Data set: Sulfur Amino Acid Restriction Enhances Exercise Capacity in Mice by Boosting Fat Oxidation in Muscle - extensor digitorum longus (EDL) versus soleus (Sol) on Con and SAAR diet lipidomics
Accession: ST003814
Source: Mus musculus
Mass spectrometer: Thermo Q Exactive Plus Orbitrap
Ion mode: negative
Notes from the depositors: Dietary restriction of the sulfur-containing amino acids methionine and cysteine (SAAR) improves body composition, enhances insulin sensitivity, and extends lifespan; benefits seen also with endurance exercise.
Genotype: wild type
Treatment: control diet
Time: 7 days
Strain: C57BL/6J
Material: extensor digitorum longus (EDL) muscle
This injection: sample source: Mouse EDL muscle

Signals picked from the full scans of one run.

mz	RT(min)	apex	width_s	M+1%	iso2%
323.107	7.22	1.5e5	15	-	-
581.369	7.22	1.2e5	35	-	-
457.318	7.25	2.6e5	53	-	-
423.239	7.25	2.5e5	13	-	-
467.244	7.25	1.9e5	11	-	-
377.086	7.25	1.7e5	167	-	-
401.291	7.25	1.6e5	28	-	-
403.176	7.25	1.4e5	10	-	-
292.164	7.25	1.3e5	7	-	-
393.229	7.27	2.7e5	47	-	-
471.333	7.27	2.1e5	61	-	-
494.049	7.27	1.8e5	20	-	-
496.046	7.27	1.4e5	25	-	-
451.307	7.27	1.4e5	50	-	-
569.370	7.27	1.3e5	56	-	-
557.370	7.27	1.1e5	67	-	-
469.317	7.29	3.4e5	45	36	-
369.183	7.29	2.5e5	20	-	-
437.255	7.29	1.8e5	38	-	-
495.333	7.29	1.8e5	31	-	-
415.211	7.29	1.5e5	18	-	-
257.095	7.29	1.4e5	7	-	-
501.344	7.29	1.2e5	43	-	-
273.207	7.29	1.2e5	17	-	-
431.338	7.29	1.2e5	7	-	-
369.265	7.32	9.2e5	21	22	-
363.114	7.32	6.4e5	8	22	65
329.270	7.32	2.8e5	14	-	-
617.355	7.32	2.3e5	36	-	-
235.098	7.32	1.9e5	28	-	-
251.202	7.32	1.7e5	8	-	-
214.153	7.32	1.2e5	10	-	-
391.178	7.32	1.1e5	8	-	-
705.408	7.32	1.1e5	7	-	-
343.249	7.34	8.0e5	21	20	-
427.307	7.34	4.8e5	36	33	-
343.192	7.34	3.8e5	10	-	-
701.332	7.34	2.4e5	11	51	-
513.344	7.34	2.2e5	47	-	-
527.323	7.34	1.9e5	53	-	-
323.169	7.34	1.3e5	17	-	-
583.385	7.34	1.2e5	57	-	-
257.140	7.34	1.2e5	55	-	-
221.118	7.34	1.1e5	22	-	-
263.853	7.34	1.1e5	28	-	-
359.223	7.34	1.0e5	8	-	-
345.207	7.36	8.8e5	11	24	-
403.153	7.36	4.7e5	8	-	-
379.109	7.36	4.3e5	8	-	-
381.106	7.36	3.0e5	7	-	-
263.129	7.36	3.0e5	24	-	-
529.305	7.36	2.7e5	13	-	-
573.330	7.36	2.4e5	14	-	-
485.349	7.36	2.0e5	59	-	-
373.214	7.36	1.4e5	17	-	-
450.359	7.36	1.4e5	7	-	-
407.244	7.36	1.4e5	49	-	-
495.216	7.36	1.3e5	10	-	-
405.149	7.36	1.3e5	6	-	-
463.255	7.36	1.2e5	11	-	-
487.328	7.36	1.1e5	42	-	-
435.275	7.36	9.8e4	27	-	-
357.265	7.39	8.2e5	13	23	-
343.213	7.39	4.9e5	77	19	-
485.279	7.39	4.2e5	11	30	-
305.176	7.39	3.1e5	27	-	-
489.249	7.39	2.1e5	17	-	-
419.243	7.39	2.0e5	17	-	-
415.307	7.39	1.7e5	34	-	-
492.033	7.39	1.7e5	10	-	-
553.375	7.39	1.3e5	48	-	-
368.253	7.39	1.2e5	21	-	-
335.419	7.39	1.2e5	22	-	-
361.215	7.39	1.0e5	7	-	-
245.155	7.39	9.9e4	15	-	-
413.291	7.41	7.9e5	17	23	-
301.181	7.41	7.4e5	11	-	-
441.253	7.41	6.7e5	13	24	-
307.192	7.41	3.9e5	75	-	-
299.027	7.41	3.5e5	8	-	-
393.172	7.41	3.0e5	15	-	-
359.048	7.41	2.6e5	8	-	-
245.095	7.41	1.9e5	8	-	-
525.344	7.41	1.9e5	50	-	-
369.127	7.41	1.3e5	15	-	-
494.030	7.41	1.3e5	13	-	-
227.202	7.43	5.9e5	10	-	-
251.129	7.43	4.7e5	13	-	-
235.134	7.43	4.0e5	46	-	-
314.078	7.43	3.2e5	8	-	-
234.126	7.43	2.2e5	7	-	-
331.155	7.43	2.2e5	11	-	-
315.075	7.43	2.1e5	7	-	-
298.046	7.43	2.0e5	7	-	-
503.230	7.43	1.9e5	13	-	-
293.162	7.43	1.4e5	6	-	-
299.044	7.43	1.3e5	7	-	-
433.236	7.43	1.2e5	8	-	-
387.312	7.43	1.0e5	6	-	-
409.296	7.46	5.4e5	22	25	-
441.322	7.46	4.8e5	43	28	-
391.286	7.46	1.6e5	10	-	-
314.169	7.46	1.2e5	18	-	-
459.231	7.48	4.1e5	17	28	-
761.393	7.48	3.0e5	11	45	-
509.348	7.48	1.9e5	56	-	-
407.280	7.48	1.5e5	48	-	-
254.148	7.48	1.1e5	6	-	-
339.254	7.50	9.3e5	15	25	-
232.111	7.50	7.0e5	10	-	-
329.176	7.50	6.7e5	20	26	-
273.150	7.50	3.6e5	10	-	-
343.155	7.50	3.3e5	10	-	-
341.212	7.50	2.7e5	11	-	-
527.359	7.50	2.0e5	56	-	-
283.171	7.50	1.5e5	13	-	-
223.170	7.50	1.2e5	10	-	-
233.119	7.53	4.8e5	11	-	-
437.291	7.53	1.6e5	57	-	-
519.296	7.53	1.3e5	8	-	-
403.225	7.53	1.1e5	13	-	-
343.228	7.55	8.1e5	10	25	-
483.333	7.55	5.2e5	25	27	-
232.098	7.55	1.8e5	10	-	-
451.270	7.55	1.8e5	17	-	-
255.176	7.55	1.2e5	7	-	-
205.123	7.55	1.2e5	18	-	-
277.218	7.55	1.1e5	14	-	-
231.139	7.57	8.0e5	8	-	-
215.165	7.57	5.5e5	14	-	-
439.307	7.57	3.6e5	43	28	-
446.276	7.57	2.0e5	10	-	-
474.343	7.57	1.6e5	8	-	-
222.077	7.57	1.3e5	14	-	-
459.289	7.57	1.2e5	8	-	-
297.170	7.57	1.1e5	14	-	-
585.401	7.57	1.1e5	29	-	-
465.285	7.57	1.0e5	36	-	-
530.333	7.57	1.0e5	38	-	-
357.170	7.57	9.9e4	10	-	-
475.262	7.60	5.2e5	11	39	-
229.181	7.60	4.0e5	25	-	-
297.127	7.60	3.8e5	10	-	-
423.312	7.60	2.6e5	21	-	-
453.323	7.60	2.6e5	49	-	-
287.166	7.60	2.5e5	28	-	-
395.280	7.60	2.4e5	57	-	-
309.150	7.60	2.2e5	8	-	-
337.185	7.60	1.8e5	11	-	-
337.135	7.60	1.6e5	6	-	-
357.208	7.60	1.5e5	32	-	-
419.257	7.60	1.5e5	13	-	-
299.123	7.60	1.4e5	7	-	-
456.333	7.60	1.3e5	6	-	-
429.322	7.60	1.2e5	42	-	-
319.155	7.60	1.2e5	15	-	-
210.077	7.60	1.1e5	15	-	-
479.338	7.60	1.0e5	63	-	-
203.108	7.60	1.0e5	7	-	-
253.218	7.62	9.1e5	10	17	-
272.231	7.62	7.7e5	32	-	-
281.212	7.62	3.4e5	31	23	-
467.338	7.62	3.0e5	63	28	-
221.191	7.62	2.8e5	8	-	-
351.254	7.62	2.6e5	38	-	-
303.160	7.62	2.1e5	13	-	-
295.175	7.62	2.0e5	8	-	-
289.181	7.62	1.7e5	61	-	-
347.223	7.62	1.4e5	53	-	-
492.201	7.62	1.4e5	15	-	-
567.391	7.62	1.3e5	67	-	-
447.289	7.62	1.2e5	15	-	-
321.220	7.62	1.0e5	8	-	-
543.216	7.62	1.0e5	10	-	-
407.188	7.64	3.9e5	13	-	-
367.168	7.64	1.2e5	25	-	-
433.273	7.64	1.0e5	14	-	-
546.329	7.64	1.0e5	24	-	-
429.334	7.67	6.9e5	10	24	-
397.296	7.67	6.8e5	17	23	-
315.161	7.67	6.2e5	11	22	-
301.145	7.67	4.6e5	8	21	-
497.349	7.67	3.1e5	49	-	-
279.197	7.67	2.3e5	55	-	-
383.143	7.67	1.8e5	11	-	-
285.186	7.67	1.6e5	14	-	-
433.215	7.67	1.6e5	14	-	-
361.239	7.67	1.1e5	69	-	-
278.148	7.67	1.0e5	6	-	-
287.223	7.69	7.4e5	21	15	-
315.254	7.69	6.3e5	20	19	-
526.315	7.69	2.9e5	10	-	-
231.176	7.69	2.1e5	21	-	-
397.200	7.69	1.9e5	21	-	-
451.151	7.69	1.2e5	7	-	-
496.064	7.71	4.8e5	13	23	82
375.218	7.71	1.4e5	53	-	-
500.059	7.71	1.3e5	13	-	-
407.265	7.71	1.2e5	7	-	-
701.391	7.71	1.0e5	25	-	-
323.188	7.74	7.5e5	18	20	-
220.147	7.74	5.1e5	10	15	-
323.259	7.74	2.2e5	13	-	-
541.375	7.74	1.9e5	53	-	-
527.396	7.74	1.5e5	55	-	-
357.301	7.74	1.5e5	18	-	-
478.054	7.74	1.2e5	17	-	-
433.141	7.76	7.5e5	27	27	23
291.197	7.76	3.3e5	62	-	-
355.204	7.76	3.3e5	13	-	-
499.365	7.76	2.6e5	41	-	-
239.067	7.76	2.1e5	13	-	-
587.266	7.76	2.0e5	14	-	-
537.380	7.76	1.3e5	42	-	-
474.307	7.76	1.1e5	14	-	-
492.033	7.76	1.1e5	8	-	-
369.301	7.78	9.3e5	10	24	-
365.270	7.78	7.1e5	15	29	-
371.281	7.78	4.6e5	31	24	-
481.354	7.78	2.9e5	50	-	-
511.364	7.78	2.5e5	60	40	-
500.359	7.78	2.0e5	8	-	-
437.327	7.78	1.9e5	56	-	-
595.311	7.78	1.6e5	8	-	-
443.338	7.78	1.5e5	50	-	-
465.182	7.78	1.5e5	10	-	-
576.331	7.78	1.4e5	13	-	-
631.402	7.78	1.3e5	7	-	-
465.322	7.78	1.3e5	56	-	-
597.401	7.78	1.3e5	60	-	-
432.297	7.78	1.2e5	8	-	-
581.406	7.78	1.2e5	64	-	-
413.195	7.78	1.2e5	15	-	-
558.326	7.78	1.1e5	18	-	-
493.354	7.78	1.1e5	49	-	-
337.206	7.81	9.4e5	10	17	-
233.270	7.81	6.2e5	8	14	-
627.370	7.81	5.1e5	7	47	-
478.017	7.81	4.9e5	8	23	-
371.140	7.81	4.6e5	10	-	-
469.354	7.81	4.2e5	32	32	-
649.352	7.81	3.8e5	7	45	-
379.286	7.81	3.7e5	17	31	-
567.297	7.81	2.9e5	10	-	-
477.187	7.81	2.5e5	10	-	-
350.233	7.81	2.1e5	7	-	-
539.359	7.81	1.6e5	66	-	-
513.380	7.81	1.5e5	76	-	-
322.239	7.81	1.5e5	10	-	-
373.137	7.81	1.4e5	6	-	-
472.027	7.81	1.3e5	6	-	-
600.330	7.81	1.3e5	14	-	-
542.161	7.81	1.1e5	7	-	-
476.038	7.81	1.1e5	13	-	-
544.350	7.81	1.1e5	21	-	-
585.343	7.81	1.1e5	7	-	-
595.422	7.81	1.0e5	56	-	-
546.365	7.81	9.9e4	11	-	-
279.233	7.83	9.0e5	8	-	-
385.296	7.83	7.6e5	13	26	-
379.248	7.83	5.6e5	27	-	-
285.244	7.83	5.0e5	25	17	-
303.197	7.83	4.3e5	27	-	-
611.434	7.83	3.3e5	7	-	-
430.354	7.83	2.3e5	15	-	-
659.396	7.83	1.6e5	6	-	-
398.159	7.83	1.6e5	8	-	-
551.396	7.83	1.0e5	58	-	-
411.312	7.85	7.6e5	20	29	-
427.210	7.85	4.3e5	10	27	-
506.049	7.85	3.7e5	11	-	-
508.045	7.85	3.3e5	11	-	-
482.348	7.85	2.2e5	10	-	-
371.317	7.85	2.0e5	15	-	-
555.391	7.85	1.9e5	55	-	-
514.339	7.85	1.1e5	20	-	-
601.361	7.85	9.9e4	7	-	-
552.331	7.88	1.0e6	10	30	-
381.232	7.88	6.1e5	11	20	-
399.312	7.88	5.5e5	13	29	-
539.396	7.88	1.8e5	46	-	-
423.074	7.88	1.3e5	6	-	-
372.218	7.88	1.2e5	6	-	-
357.171	7.88	1.0e5	7	-	-
404.150	7.88	1.0e5	7	-	-
255.176	7.88	1.0e5	10	-	-
513.310	7.90	1.8e5	8	-	-
543.318	7.90	1.7e5	13	-	-
329.161	7.90	1.7e5	14	-	-
569.406	7.90	1.5e5	63	-	-
409.200	7.90	1.2e5	8	-	-
397.159	7.90	1.0e5	8	-	-
304.200	7.90	1.0e5	25	-	-
555.323	7.92	6.3e5	21	31	27
349.238	7.92	5.1e5	18	21	-
425.258	7.92	4.1e5	11	-	-
553.281	7.92	3.3e5	11	-	-
469.284	7.92	2.7e5	11	-	-
421.205	7.92	2.4e5	17	-	-
449.327	7.92	1.1e5	34	-	-
293.213	7.95	5.7e5	48	-	-
261.150	7.95	2.1e5	11	-	-
236.988	7.95	2.0e5	8	-	-
403.262	7.95	1.9e5	11	-	-
443.244	7.95	1.3e5	7	-	-
607.424	7.95	1.2e5	13	-	-
325.202	7.95	1.2e5	21	-	-
238.985	7.95	1.1e5	7	-	-
301.239	7.95	1.0e5	24	-	-
291.161	7.97	6.5e5	31	18	-
531.274	7.97	1.6e5	7	-	-
383.317	7.97	1.5e5	28	-	-
393.265	7.97	1.5e5	35	-	-
457.354	7.97	1.3e5	25	-	-
431.293	7.97	1.2e5	15	-	-
449.290	7.97	1.1e5	28	-	-
455.338	7.99	9.3e5	11	26	-
313.275	7.99	7.9e5	10	22	-
476.338	7.99	3.3e5	10	35	-
483.369	7.99	3.2e5	56	34	-
554.303	7.99	1.5e5	17	-	-
452.294	7.99	1.4e5	11	-	-
581.297	7.99	1.4e5	7	-	-
584.272	7.99	1.2e5	7	-	-
631.470	7.99	1.1e5	8	-	-
703.407	8.02	3.5e5	10	44	-
451.343	8.02	3.2e5	24	34	-
540.331	8.02	1.5e5	8	49	-
285.186	8.02	1.4e5	15	-	-
708.350	8.02	1.3e5	10	-	-
634.444	8.02	1.3e5	14	-	-
359.223	8.02	1.1e5	56	-	-
380.252	8.02	1.1e5	31	-	-
343.170	8.04	6.3e5	10	28	-
458.349	8.04	5.4e5	10	27	-
417.211	8.04	1.9e5	20	-	-
650.369	8.04	1.3e5	10	-	-
414.359	8.04	1.1e5	6	-	-
235.170	8.04	1.1e5	14	-	-
341.213	8.06	6.5e5	10	24	-
281.132	8.06	4.5e5	8	17	39
385.260	8.06	3.4e5	11	25	-
399.216	8.06	3.1e5	11	-	-
615.297	8.06	1.5e5	10	-	-
363.254	8.06	1.4e5	87	-	-
495.369	8.09	1.6e5	58	-	-
465.358	8.09	1.5e5	31	-	-
488.323	8.09	1.4e5	21	-	-
255.139	8.09	1.3e5	8	-	-
445.273	8.09	1.1e5	6	-	-
357.149	8.09	1.1e5	11	-	-
381.301	8.11	6.6e5	15	27	-
327.161	8.11	3.6e5	10	-	-
689.428	8.11	3.2e5	8	37	-
660.350	8.11	2.9e5	17	35	-
476.278	8.11	2.1e5	17	43	-
524.337	8.11	1.7e5	10	-	-
994.548	8.11	1.4e5	43	-	-
922.457	8.11	1.2e5	34	-	-
519.296	8.11	1.1e5	20	-	-
294.216	8.11	1.0e5	32	-	-
597.438	8.11	9.9e4	66	-	-
603.367	8.13	7.8e5	8	-	-
497.319	8.13	6.9e5	10	23	29
525.380	8.13	3.0e5	41	40	-
504.310	8.13	2.6e5	15	43	-
447.326	8.13	2.3e5	8	-	-
694.395	8.13	2.0e5	11	43	-
983.713	8.13	1.9e5	7	-	-
461.343	8.13	1.7e5	8	-	-
507.348	8.13	1.7e5	8	-	-
281.191	8.13	1.4e5	7	-	-
305.212	8.16	1.0e6	41	21	-
500.279	8.16	4.3e5	10	28	-
606.282	8.16	2.2e5	10	-	-
906.462	8.16	1.3e5	31	-	-
974.525	8.16	1.2e5	25	59	-
992.536	8.18	4.7e5	34	57	-
433.067	8.18	4.4e5	8	33	-
739.384	8.18	3.3e5	10	45	44
373.045	8.18	3.1e5	8	30	-
377.270	8.18	2.2e5	17	-	-
766.402	8.18	2.1e5	8	-	-
509.385	8.18	1.8e5	53	-	-
353.216	8.18	1.6e5	25	-	-
710.390	8.18	1.6e5	11	-	-
743.381	8.18	1.3e5	13	-	-
537.358	8.18	9.9e4	11	-	-
594.342	8.20	2.7e5	10	28	-
397.200	8.20	1.7e5	10	-	-
726.421	8.20	1.5e5	13	-	-
734.426	8.20	1.3e5	14	71	-
508.261	8.23	5.6e5	10	40	-
484.364	8.23	5.5e5	10	33	-
243.197	8.23	4.2e5	11	-	-
628.363	8.23	2.8e5	8	31	-
519.348	8.23	2.1e5	10	-	-
358.239	8.23	1.4e5	8	-	-
471.370	8.23	1.1e5	46	-	-
424.342	8.23	1.1e5	6	-	-
